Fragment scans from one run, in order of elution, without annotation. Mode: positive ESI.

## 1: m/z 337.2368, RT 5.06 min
Medium (5 to 30%):
115.0196	122.1007	130.0481	157.0978	180.1003	188.9622	236.9780	240.0203	240.1372	244.8844	245.0023	254.0610	258.2400	271.9092	273.0611	302.1515	304.1809
Tall (over 30%):
337.2342

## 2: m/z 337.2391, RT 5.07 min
Medium (5 to 30%):
120.0259	131.0533	136.0092	189.1331	196.0811	204.8850	238.9752	250.9198	279.0164	283.9083	296.9036	297.8909	310.9169	331.2058
Tall (over 30%):
243.1447	289.7383	324.6510	337.2379

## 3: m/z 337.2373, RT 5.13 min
Medium (5 to 30%):
140.1422	183.1382	184.0092	186.9260	188.0629	192.9594	233.1136	259.9564	274.8532	304.0121	312.9059	316.1463	319.1930	319.2274	321.9586	326.1598	331.2082
Tall (over 30%):
337.2333

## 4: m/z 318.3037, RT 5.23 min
Medium (5 to 30%):
111.1165	158.9338	166.0218	180.1507	182.0325	186.9176	201.0128	252.2650	271.2827	276.9154	282.2806	285.9067	291.9512	300.0315	300.2544	300.2848	301.2924
Tall (over 30%):
318.3007

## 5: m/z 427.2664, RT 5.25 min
Short (up to 5%):
97.0997	110.0726	115.9599	146.1000	161.1412	166.0890	194.8793	354.1383	365.2029	409.1143
Medium (5 to 30%):
85.0277	211.2041	254.2452	285.1994	286.2477	395.4129	408.2427
Tall (over 30%):
285.2432

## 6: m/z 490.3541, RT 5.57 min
Medium (5 to 30%):
119.0833	145.0456	145.1064	162.1138	188.1580	188.9529	276.1742	385.2725	396.4387	422.7279	434.4963	443.2032	447.0409	448.2530	457.4229	474.7532	475.2936
Tall (over 30%):
490.3590

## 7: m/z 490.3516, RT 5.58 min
Medium (5 to 30%):
85.0280	99.9779	186.1442	195.0019	207.1385	225.1884	246.2369	247.8116	249.0998	348.6673	362.2500	401.1524	419.1996	420.1827	421.1010	425.1833	438.1291
Tall (over 30%):
490.3568

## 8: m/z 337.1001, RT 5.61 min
Tall (over 30%):
82.0778	122.0315	123.0446	131.9317	152.8876	158.9272	186.9044	198.9753	245.9064	252.1681	258.0125	263.0023	282.0773	287.9283	293.2526	318.9496	319.1136	335.2256

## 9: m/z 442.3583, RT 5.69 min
Short (up to 5%):
116.9932	123.1153	170.0986	216.0678	251.1334	300.2390	385.2048	417.1910	419.4072
Medium (5 to 30%):
85.1013	109.1005	268.2658	300.2675	379.2274	422.2792	440.2759	442.3539
Tall (over 30%):
299.2604

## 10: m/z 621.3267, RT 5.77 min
Medium (5 to 30%):
212.9177	243.9450	245.9368	269.9371	287.9493	289.9401	290.9259	309.9522	349.9693	373.9808	393.9656	413.9768	455.9838	475.9934	477.9984	541.0125	558.0141
Tall (over 30%):
540.0084

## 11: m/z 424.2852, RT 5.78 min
Short (up to 5%):
141.0983	306.9532
Medium (5 to 30%):
95.0842	142.0279	208.9945	252.2752	253.2733	257.1946	270.2562	270.2799	319.9215	367.0655	371.2387	373.2092	381.2440	406.2679	407.3077
Tall (over 30%):
424.2870

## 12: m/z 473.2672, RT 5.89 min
Medium (5 to 30%):
138.9748	140.0019	192.9550	195.0055	314.2643	346.0385	404.1702	411.2505	412.2603	433.1736	443.2340	449.1946	471.3329
Tall (over 30%):
85.0292	313.2726	415.2244	433.2318	470.3279

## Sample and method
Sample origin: Homo sapiens
Instrument: impact
Study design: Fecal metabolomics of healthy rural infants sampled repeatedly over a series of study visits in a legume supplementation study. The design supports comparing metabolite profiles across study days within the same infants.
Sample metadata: time: day 2; method: C18 reverse phase, ESI positive, Maxis Impact HD; extract: ethanol-water (9:1); material: feces; clinical group: healthy
Dataset: Malawi Legume Study
MassIVE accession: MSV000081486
